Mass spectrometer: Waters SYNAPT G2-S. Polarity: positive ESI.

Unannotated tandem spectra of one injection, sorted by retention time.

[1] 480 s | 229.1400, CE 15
# LARGE (over 25%)
120.0789, 124.0885, 132.0544, 172.0807, 213.1183, 225.1097, 229.1417

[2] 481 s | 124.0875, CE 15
# LARGE (over 25%)
124.0880

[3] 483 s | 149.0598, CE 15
# LARGE (over 25%)
105.0441

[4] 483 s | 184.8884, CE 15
# LARGE (over 25%)
115.0536, 129.5802, 171.1006

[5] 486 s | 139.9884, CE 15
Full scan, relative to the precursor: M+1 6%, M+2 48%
# LARGE (over 25%)
125.2348

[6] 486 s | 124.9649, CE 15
# LARGE (over 25%)
124.0861

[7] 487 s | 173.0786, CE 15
# LARGE (over 25%)
115.1287, 129.0718, 130.0645, 158.0647, 158.0957, 159.1058, 160.1011

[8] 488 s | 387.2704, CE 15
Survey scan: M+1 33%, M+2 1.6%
# LARGE (over 25%)
184.8892, 200.2569, 326.1827, 342.6642, 344.3285, 346.1986
# SMALL (up to 25%)
228.1901, 250.0914, 260.1319, 285.1053, 304.3790, 306.8030, 312.1535, 343.2224, 366.7779

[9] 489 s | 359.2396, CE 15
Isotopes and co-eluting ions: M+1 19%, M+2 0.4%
# LARGE (over 25%)
359.2388
# SMALL (up to 25%)
102.9070, 108.0116, 108.1306, 115.0630, 141.9326, 150.8683, 194.2373, 230.0020, 247.2925, 248.2195, 258.9755, 286.8390, 290.7830, 291.2266, 300.2445, 312.8078, 316.2997, 351.2491, 355.8875, 356.4169, 357.2919

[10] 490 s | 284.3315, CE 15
# LARGE (over 25%)
284.3324
# SMALL (up to 25%)
115.0514, 122.0281, 130.0650, 132.1055, 161.1081, 163.1476, 176.8706, 184.0303, 198.1039, 199.1251, 203.0345, 204.8547, 216.8886, 224.1079, 243.8054, 252.1312, 257.1188, 259.7735, 265.7239, 267.0169, 281.0896

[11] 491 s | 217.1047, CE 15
# LARGE (over 25%)
119.0851, 131.0618, 136.9972, 142.0642, 146.0719, 156.0788, 157.0980, 190.1574, 201.0743, 204.0846, 217.1047
# SMALL (up to 25%)
146.0917

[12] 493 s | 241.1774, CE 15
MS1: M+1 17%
# LARGE (over 25%)
101.9801, 109.0435, 113.0628, 121.9528, 121.9765, 132.0247, 151.0883, 152.8528, 153.8487, 156.0440, 162.1626, 162.9998, 171.0108, 184.9608, 186.8919, 195.0009, 200.1552, 212.0831, 218.8913, 224.1865, 227.0523, 236.2064

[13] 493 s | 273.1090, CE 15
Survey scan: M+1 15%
# LARGE (over 25%)
117.0691, 170.8830, 176.1428, 176.8206, 176.9210, 192.1068, 200.8697, 209.0366, 214.1555, 214.2733, 239.8809, 254.9905, 257.1415

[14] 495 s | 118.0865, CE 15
# LARGE (over 25%)
118.0870

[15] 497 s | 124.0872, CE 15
# LARGE (over 25%)
103.0806, 106.8462, 109.0895, 110.0366, 110.9150, 110.9225, 111.0875, 113.9985, 119.1498, 120.1017, 124.0864

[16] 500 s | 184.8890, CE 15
# LARGE (over 25%)
110.0756, 116.0663, 144.0655, 145.0489, 146.0816, 166.0863, 169.0888

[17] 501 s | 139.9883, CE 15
# LARGE (over 25%)
101.0091, 101.1367, 101.9891, 103.0611, 110.0367, 111.0570, 112.9675, 113.0002, 113.8721, 115.0539, 116.9912, 117.9153, 121.9733, 125.8334, 126.9282, 135.9465, 136.0596

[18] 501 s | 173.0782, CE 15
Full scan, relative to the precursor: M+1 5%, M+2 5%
# LARGE (over 25%)
116.0590, 118.0532, 130.0608, 130.0686, 133.0807, 133.0903, 142.0729, 145.0800, 173.0813

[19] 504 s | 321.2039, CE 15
# LARGE (over 25%)
128.9556, 156.8899, 179.0811, 184.8870, 185.8893, 204.8307, 206.0037, 209.1672, 226.0522, 255.1281, 284.1688

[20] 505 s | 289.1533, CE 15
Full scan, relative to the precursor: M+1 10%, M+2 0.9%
# LARGE (over 25%)
105.1293, 108.9600, 113.8897, 115.0315, 120.0684, 124.9563, 126.9158, 127.9851, 131.8628, 133.1025, 137.0722, 162.1087, 195.8673, 205.7612, 211.9750, 231.0112, 232.7833, 246.2283, 266.9297, 267.8227, 279.0489, 286.8497

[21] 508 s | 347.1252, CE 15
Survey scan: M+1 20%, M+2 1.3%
# LARGE (over 25%)
171.1176, 181.0031, 189.0505, 301.1031, 331.2190

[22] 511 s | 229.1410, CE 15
# LARGE (over 25%)
130.0683, 147.0549, 161.1246, 170.0942, 177.1419, 187.1236, 229.1417

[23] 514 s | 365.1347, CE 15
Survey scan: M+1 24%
# LARGE (over 25%)
365.1352
# SMALL (up to 25%)
105.0330, 126.9861, 127.9391, 147.9721, 180.9614, 184.8902, 187.1309, 221.0579, 227.8957, 238.1393, 243.0984, 263.9832, 282.8743, 296.2986, 300.1633, 324.9863, 337.1167

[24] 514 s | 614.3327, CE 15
# LARGE (over 25%)
184.8900, 194.8539, 216.1247, 246.8638, 275.1610, 284.2957, 286.9091, 319.1000, 348.7880, 358.8383, 372.8059, 381.8250, 404.0340, 451.2321, 460.1460, 478.7641, 482.7075, 496.2852, 506.7509, 534.8016, 584.7538, 598.4674

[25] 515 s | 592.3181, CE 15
# LARGE (over 25%)
184.8898, 252.8767, 346.8025, 405.2231, 457.8016, 488.7324, 592.3196
# SMALL (up to 25%)
153.1234, 164.1053, 184.0784, 184.8843, 279.1024, 298.8595, 339.1602, 342.8009, 355.0722, 359.0822, 412.8013, 417.0848, 435.2829, 475.3990, 508.2377

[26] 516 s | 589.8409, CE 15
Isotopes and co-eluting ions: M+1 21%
# LARGE (over 25%)
184.8880, 219.1724, 252.8803, 256.8197, 314.0618, 317.1547, 320.8576, 330.8883, 346.7852, 370.8277, 385.1807, 475.0168, 533.8157, 542.7195
# SMALL (up to 25%)
121.0659, 328.8503, 355.2204, 365.8278, 399.1926, 470.2522, 485.7329, 552.9362

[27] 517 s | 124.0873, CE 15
# LARGE (over 25%)
107.8855, 108.0899, 109.0167, 111.0740, 112.9306, 113.0474, 116.8802, 117.8762, 119.8565, 122.0400
# SMALL (up to 25%)
100.8808

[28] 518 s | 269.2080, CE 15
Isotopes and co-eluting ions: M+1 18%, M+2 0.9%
# LARGE (over 25%)
105.0686, 114.9452, 117.0711, 119.0183, 143.1195, 154.0668, 177.8147, 191.0827, 212.0878, 220.1798, 226.0624, 234.7390, 242.1051, 243.8846, 254.1342, 269.2110

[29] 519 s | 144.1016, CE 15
# LARGE (over 25%)
104.5319, 144.1014

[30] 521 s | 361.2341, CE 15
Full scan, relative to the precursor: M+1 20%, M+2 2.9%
# LARGE (over 25%)
361.2350
# SMALL (up to 25%)
105.8621, 129.1165, 161.1996, 176.8204, 177.8309, 180.9173, 184.8841, 199.7781, 204.8080, 210.1669, 214.0246, 234.0867, 242.2959, 248.8499, 286.3570, 287.2314, 290.3587, 318.9686, 324.8506, 334.0962, 342.0050

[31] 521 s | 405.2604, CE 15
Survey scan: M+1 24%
# LARGE (over 25%)
405.2641
# SMALL (up to 25%)
105.0712, 147.0802, 170.9948, 178.8949, 184.0705, 184.8875, 200.8607, 202.0073, 210.8984, 252.7773, 293.1335, 298.2571, 321.2013, 342.1935, 342.2635, 354.0248, 376.2762, 379.3691, 387.7311, 388.0612, 400.3643

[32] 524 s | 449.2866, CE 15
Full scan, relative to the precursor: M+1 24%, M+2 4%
# LARGE (over 25%)
172.0927, 184.8839, 184.8907, 184.8951, 255.0472, 258.8210, 267.8436, 281.0969, 285.1980, 289.0990, 295.8941, 306.0805, 306.8271, 343.0112, 355.0775, 369.8770, 384.1049, 416.7712, 430.8062, 435.3281, 440.9434, 449.2863

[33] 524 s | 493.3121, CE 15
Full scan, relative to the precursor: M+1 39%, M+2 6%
# LARGE (over 25%)
103.0134, 169.0663, 223.0722, 235.9009, 242.7880, 315.1899, 376.6646, 381.1107, 384.7346, 423.2665, 447.2239, 475.2586, 476.0635, 493.3061
# SMALL (up to 25%)
184.8863, 266.0985, 300.8871, 304.8557, 348.7961, 349.1944, 358.8471

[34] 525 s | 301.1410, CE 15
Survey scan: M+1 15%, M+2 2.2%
# LARGE (over 25%)
120.8497, 127.1233, 150.8844, 156.8540, 161.1967, 169.0884, 170.2006, 205.8754, 208.0115, 212.8449, 232.0958, 237.0531, 242.8556, 259.2324, 260.9439, 265.1883, 267.9323, 271.1826, 277.9309, 284.1107, 295.7119, 297.0999

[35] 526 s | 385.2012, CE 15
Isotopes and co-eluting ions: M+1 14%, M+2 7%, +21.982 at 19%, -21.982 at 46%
# LARGE (over 25%)
110.1308, 179.0818, 182.0522, 184.8893, 218.8931, 272.9569, 296.8860, 313.1717, 331.1334, 332.9238, 352.6928, 357.2101, 369.0228
# SMALL (up to 25%)
111.0543, 115.9258, 128.8747, 132.0874, 186.9120, 205.1227, 272.2082, 296.3328, 315.1779

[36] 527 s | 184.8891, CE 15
# LARGE (over 25%)
101.9540, 101.9629, 144.0531, 145.0991, 160.1124, 161.1053, 166.0861, 172.1143

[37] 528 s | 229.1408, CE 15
# LARGE (over 25%)
115.0564, 122.0708, 148.0877, 156.0689, 158.0986, 160.1132, 229.1440
# SMALL (up to 25%)
171.1207, 174.0795, 179.9666

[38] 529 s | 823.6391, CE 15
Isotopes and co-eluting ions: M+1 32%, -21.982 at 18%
# LARGE (over 25%)
823.6426
# SMALL (up to 25%)
188.1881, 192.9864, 301.9459, 335.4048, 340.8235, 353.2491, 404.8142, 420.1825, 460.2749, 464.3121, 483.9717, 496.7881, 499.6507, 555.5482, 567.4025, 581.9277, 628.8633, 659.1463, 688.9026, 709.4233, 728.3306

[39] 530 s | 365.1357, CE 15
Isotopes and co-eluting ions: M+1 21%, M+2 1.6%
# LARGE (over 25%)
117.0669, 121.1007, 141.0680, 154.9664, 158.0949, 175.0372, 177.1102, 205.0838, 233.8683, 244.8871, 263.2247, 276.8201, 278.0642, 296.9162, 309.1389, 324.9844, 341.2861, 358.0786, 365.1357
# SMALL (up to 25%)
184.9790, 216.1496, 327.9684

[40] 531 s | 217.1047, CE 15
# LARGE (over 25%)
121.0750, 143.0738, 144.0797, 161.1088, 175.0974, 176.1180, 201.0884, 202.0756, 202.1242, 203.0851

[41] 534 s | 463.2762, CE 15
# LARGE (over 25%)
203.0659, 297.7452, 316.9989, 328.3842, 463.2744
# SMALL (up to 25%)
107.0845, 117.0266, 139.0496, 184.8894, 186.2384, 202.8571, 221.2092, 245.0618, 276.3317, 305.2856, 342.8662, 344.8069, 346.9924, 348.7841, 350.8714, 360.7085, 435.2468

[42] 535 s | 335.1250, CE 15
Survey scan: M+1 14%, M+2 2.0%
# LARGE (over 25%)
105.0710, 107.0862, 179.0540, 190.1590, 234.1128, 235.1155, 242.8374, 248.9892, 254.8318, 258.3089, 271.0370, 278.0459, 320.3129

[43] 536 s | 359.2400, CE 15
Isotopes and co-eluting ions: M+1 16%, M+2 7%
# LARGE (over 25%)
359.2381
# SMALL (up to 25%)
174.0580, 184.9749, 224.0227, 226.1063, 242.2813, 260.1833, 263.1175, 279.1442, 280.8118, 314.8511, 328.9911, 341.0140, 352.2538

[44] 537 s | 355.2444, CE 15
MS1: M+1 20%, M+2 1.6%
# LARGE (over 25%)
355.2453
# SMALL (up to 25%)
108.0458, 164.0855, 164.8342, 175.9078, 194.8235, 203.1812, 215.2171, 263.9193, 271.0464, 281.1241, 282.7786, 284.7380, 295.1119, 301.1276, 308.1436, 310.2893, 333.2560, 344.4142, 345.9531, 351.7084, 352.7910

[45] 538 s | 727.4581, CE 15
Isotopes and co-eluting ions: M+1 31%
# LARGE (over 25%)
727.4594
# SMALL (up to 25%)
184.8873, 186.8880, 191.0392, 250.8797, 252.8753, 266.1889, 276.2045, 413.7321, 418.6743, 429.7043, 448.6500, 463.7931, 486.1898, 495.4702, 518.6242, 539.4914, 609.2834, 631.6379, 649.0382, 657.7390, 669.3242

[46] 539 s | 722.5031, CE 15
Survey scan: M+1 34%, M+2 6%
# LARGE (over 25%)
119.0878, 147.0776, 175.1120, 184.0715, 188.9895, 200.8623, 251.1246, 320.3389, 404.7414, 465.3918, 472.7866, 479.7456, 490.7473, 512.6802, 532.6953, 568.7591, 601.0216, 607.2959, 649.4099, 688.3749, 689.8884, 722.5029

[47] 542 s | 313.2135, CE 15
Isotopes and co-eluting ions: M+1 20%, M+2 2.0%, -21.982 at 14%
# LARGE (over 25%)
124.0764, 164.8299, 186.8687, 224.1053, 281.0535, 313.2137
# SMALL (up to 25%)
118.0847, 121.8392, 129.9052, 129.9126, 131.0885, 166.0753, 189.1066, 207.0619, 228.1711, 241.1530, 244.2041, 244.8465, 256.1293, 266.1644

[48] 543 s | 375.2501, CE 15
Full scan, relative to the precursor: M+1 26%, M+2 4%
# LARGE (over 25%)
375.2512
# SMALL (up to 25%)
105.0722, 131.0585, 161.0861, 167.0427, 170.9948, 177.0128, 177.0962, 184.8849, 184.8887, 184.8956, 200.8651, 236.9891, 246.1277, 257.1926, 279.0602, 294.1303, 298.8331, 319.9892, 321.8117, 332.2143, 356.0657

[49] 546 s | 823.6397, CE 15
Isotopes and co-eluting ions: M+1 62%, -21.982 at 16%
# LARGE (over 25%)
823.6281, 823.6427
# SMALL (up to 25%)
184.8917, 200.8607, 247.2396, 369.0199, 407.8791, 413.2718, 416.7734, 451.9306, 490.7901, 541.3859, 541.3947, 543.3901, 549.4109, 567.4016, 568.4040, 656.1307, 678.9858, 721.6898, 768.8055, 796.7016

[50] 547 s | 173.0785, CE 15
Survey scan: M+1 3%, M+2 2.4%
# LARGE (over 25%)
107.0481, 107.0745, 130.9660, 132.0602, 133.0650, 135.8913, 144.0838, 159.1055, 160.0859

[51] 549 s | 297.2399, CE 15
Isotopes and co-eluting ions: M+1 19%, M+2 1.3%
# LARGE (over 25%)
102.9389, 107.0947, 115.8946, 121.9948, 130.0105, 141.0116, 151.0721, 158.1546, 164.9506, 166.1485, 167.1740, 202.1608, 222.8699, 225.7831, 231.9426, 242.8348, 258.9685, 273.7192, 281.0581, 283.0011, 295.3652, 297.2372

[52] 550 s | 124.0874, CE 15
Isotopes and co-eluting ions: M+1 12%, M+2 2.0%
# LARGE (over 25%)
100.4103, 108.3122, 117.4535, 124.0881

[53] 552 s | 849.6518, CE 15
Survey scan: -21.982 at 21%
# LARGE (over 25%)
849.6567
# SMALL (up to 25%)
137.1358, 247.1243, 269.1572, 273.8025, 531.6064, 545.4167, 546.7781, 548.4473, 565.3842, 567.3998, 568.4009, 569.3777, 604.5466, 686.0320, 689.8121, 691.3689, 760.0862, 775.6771, 781.7673, 794.1545, 818.7990

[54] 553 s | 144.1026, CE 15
# LARGE (over 25%)
103.9566, 119.0615, 144.0999

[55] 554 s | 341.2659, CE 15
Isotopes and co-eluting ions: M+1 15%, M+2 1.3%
# LARGE (over 25%)
155.9552, 341.2670
# SMALL (up to 25%)
128.0561, 160.0834, 166.8337, 179.1917, 186.8893, 201.0523, 213.8668, 214.0235, 215.1019, 217.9258, 239.0007, 241.2215, 245.9842, 266.9816, 298.1641, 301.0712, 323.6542, 333.1685, 333.9858, 336.8614

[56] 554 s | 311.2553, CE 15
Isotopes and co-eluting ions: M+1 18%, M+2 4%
# LARGE (over 25%)
122.0352, 123.0921, 183.1168, 184.8895, 196.0428, 203.0837, 252.1558, 264.7805, 295.1512, 311.2569
# SMALL (up to 25%)
142.0926, 145.0880, 149.0962, 184.7828, 188.0803, 207.0334, 216.1508, 223.1087, 255.1535, 266.0114, 271.0036, 294.9120

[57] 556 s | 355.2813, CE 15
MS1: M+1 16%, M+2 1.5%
# LARGE (over 25%)
355.2814
# SMALL (up to 25%)
125.9969, 144.1035, 178.0274, 184.8899, 186.8890, 222.9400, 232.1291, 249.1835, 250.9668, 252.9618, 254.9132, 257.1962, 263.8072, 266.9995, 294.9386, 310.1955, 313.2114, 317.2062, 324.9808, 326.9588, 326.9728

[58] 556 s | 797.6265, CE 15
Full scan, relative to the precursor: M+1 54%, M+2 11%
# LARGE (over 25%)
797.6243
# SMALL (up to 25%)
135.1152, 176.1495, 184.0735, 184.8895, 221.1168, 343.2228, 344.8665, 396.3523, 408.7982, 513.3503, 515.3721, 521.4517, 541.3784, 541.3904, 601.8149, 670.3304, 711.2344, 735.7508, 755.7031, 769.2117, 788.5895

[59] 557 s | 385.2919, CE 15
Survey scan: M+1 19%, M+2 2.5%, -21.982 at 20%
# LARGE (over 25%)
385.2921
# SMALL (up to 25%)
171.9709, 184.8885, 219.0628, 238.0715, 241.2312, 313.8528, 347.9235, 365.0974

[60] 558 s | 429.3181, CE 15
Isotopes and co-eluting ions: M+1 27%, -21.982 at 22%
# LARGE (over 25%)
429.3180
# SMALL (up to 25%)
147.0701, 149.0668, 158.9633, 158.9675, 162.0975, 185.8897, 225.1683, 291.3628, 311.2949, 324.9866, 326.9646, 327.9655, 332.1428, 343.4172, 364.7996

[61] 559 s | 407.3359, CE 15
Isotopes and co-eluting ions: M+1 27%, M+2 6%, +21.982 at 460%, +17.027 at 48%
# LARGE (over 25%)
116.1461, 122.0545, 123.9080, 125.0567, 125.0834, 179.0701, 180.9614, 183.9972, 184.8898, 213.1383, 222.9061, 223.1173, 227.0818, 237.1406, 248.0876, 265.1030, 311.0539, 332.8672, 339.0974, 343.0933, 351.1489, 351.1602

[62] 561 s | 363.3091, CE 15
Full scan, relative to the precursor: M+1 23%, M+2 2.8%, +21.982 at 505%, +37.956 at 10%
# LARGE (over 25%)
126.0556, 126.9744, 149.1299, 158.0350, 175.0771, 184.8867, 203.0690, 222.9024, 235.0634, 235.1053, 237.1404, 295.0434, 296.2957, 299.1805, 303.2269, 307.0542, 309.2348, 324.9868, 325.9509, 334.2970, 338.1536, 363.3095

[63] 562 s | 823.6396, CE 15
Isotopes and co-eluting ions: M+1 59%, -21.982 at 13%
# LARGE (over 25%)
823.6395
# SMALL (up to 25%)
125.0394, 165.9767, 171.1172, 221.1180, 247.1287, 248.1337, 414.9173, 426.6567, 467.6783, 494.1578, 508.9792, 520.4028, 541.3862, 542.3798, 542.3916, 549.4845, 567.4000, 568.4086, 577.5164, 708.1644, 736.2524
